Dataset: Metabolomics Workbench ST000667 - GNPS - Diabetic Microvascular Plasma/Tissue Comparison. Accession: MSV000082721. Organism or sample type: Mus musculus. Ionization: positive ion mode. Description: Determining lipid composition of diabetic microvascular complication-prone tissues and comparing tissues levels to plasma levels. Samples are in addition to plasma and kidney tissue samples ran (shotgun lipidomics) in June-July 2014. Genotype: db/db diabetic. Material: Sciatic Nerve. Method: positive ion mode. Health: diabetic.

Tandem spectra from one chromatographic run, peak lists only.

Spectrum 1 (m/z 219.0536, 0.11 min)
54.9846, 3 / 56.9638, 3 / 71.9486, 3 / 98.9700, 100 / 116.9792, 6 / 158.9866, 20 / 159.0232, 16 / 176.9961, 6 / 177.0329, 4 / 201.0332, 2 / 203.1275, 1

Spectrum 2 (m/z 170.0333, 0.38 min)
152.0233, 35 / 170.0323, 100

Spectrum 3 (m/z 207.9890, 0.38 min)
96.9223, 8 / 118.9406, 19 / 154.8795, 4 / 165.9626, 20 / 207.9887, 100

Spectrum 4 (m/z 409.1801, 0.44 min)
112.8975, 10 / 114.8941, 13 / 136.9398, 11 / 168.9478, 2 / 176.8749, 8 / 210.8705, 4 / 212.8358, 2 / 212.8701, 8 / 212.9690, 7 / 229.1469, 2 / 234.9178, 3 / 236.9096, 2 / 245.1137, 5 / 294.9254, 1 / 308.8493, 3 / 310.8475, 29 / 310.9507, 2 / 311.1258, 6 / 327.0325, 1 / 327.1029, 2 / 349.1323, 2 / 409.1810, 100

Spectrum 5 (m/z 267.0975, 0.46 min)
59.0657, 4 / 94.9294, 16 / 98.9862, 2 / 160.8847, 6 / 180.0245, 4 / 194.1157, 7 / 194.1223, 4 / 221.1565, 5 / 267.0998, 100

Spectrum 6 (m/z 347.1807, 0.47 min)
112.8965, 3 / 114.8902, 1 / 114.8996, 1 / 120.9661, 22 / 136.9402, 3 / 136.9526, 1 / 138.9783, 3 / 166.9499, 10 / 249.0506, 5 / 249.0854, 3 / 251.1088, 1 / 265.1179, 2 / 287.0787, 20 / 287.1253, 1 / 287.1588, 1 / 315.1352, 1 / 347.1835, 100

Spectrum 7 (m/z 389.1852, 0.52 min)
59.0620, 2 / 79.0530, 2 / 105.0707, 38 / 106.0739, 20 / 107.0775, 2 / 112.8960, 1 / 116.9692, 15 / 119.0424, 4 / 121.0656, 3 / 122.0641, 2 / 123.0773, 3 / 129.0476, 2 / 152.9892, 3 / 195.0351, 55 / 267.1158, 2 / 269.1312, 9 / 283.1127, 2 / 329.0645, 4 / 354.2003, 3 / 371.0523, 14 / 372.2248, 12 / 389.1874, 100

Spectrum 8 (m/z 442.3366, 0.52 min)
57.0340, 4 / 59.0524, 17 / 99.0825, 3 / 115.0786, 2 / 117.0920, 18 / 120.0570, 1 / 121.0658, 1 / 133.1015, 1 / 175.1362, 21 / 233.1767, 15 / 291.2069, 2 / 425.3072, 100 / 442.3362, 91

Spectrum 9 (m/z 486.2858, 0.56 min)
100.1132, 30 / 105.0694, 2 / 111.0948, 3 / 195.0423, 4 / 387.1738, 9 / 426.1322, 12 / 484.7329, 12 / 486.2826, 100

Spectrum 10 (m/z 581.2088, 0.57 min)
114.9537, 1 / 116.9671, 12 / 134.9769, 2 / 152.9873, 2 / 195.0354, 100 / 409.1572, 2 / 425.1298, 2 / 579.3718, 2 / 581.2068, 36

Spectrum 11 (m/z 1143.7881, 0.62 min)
376.2593, 54 / 393.2857, 100 / 751.5079, 32 / 768.5340, 77 / 1143.7823, 19

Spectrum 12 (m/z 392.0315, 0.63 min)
98.9776, 3 / 123.1189, 2 / 271.9383, 7 / 318.1796, 8 / 359.2236, 2 / 360.2247, 2 / 374.2461, 100 / 375.2445, 50 / 376.2589, 32
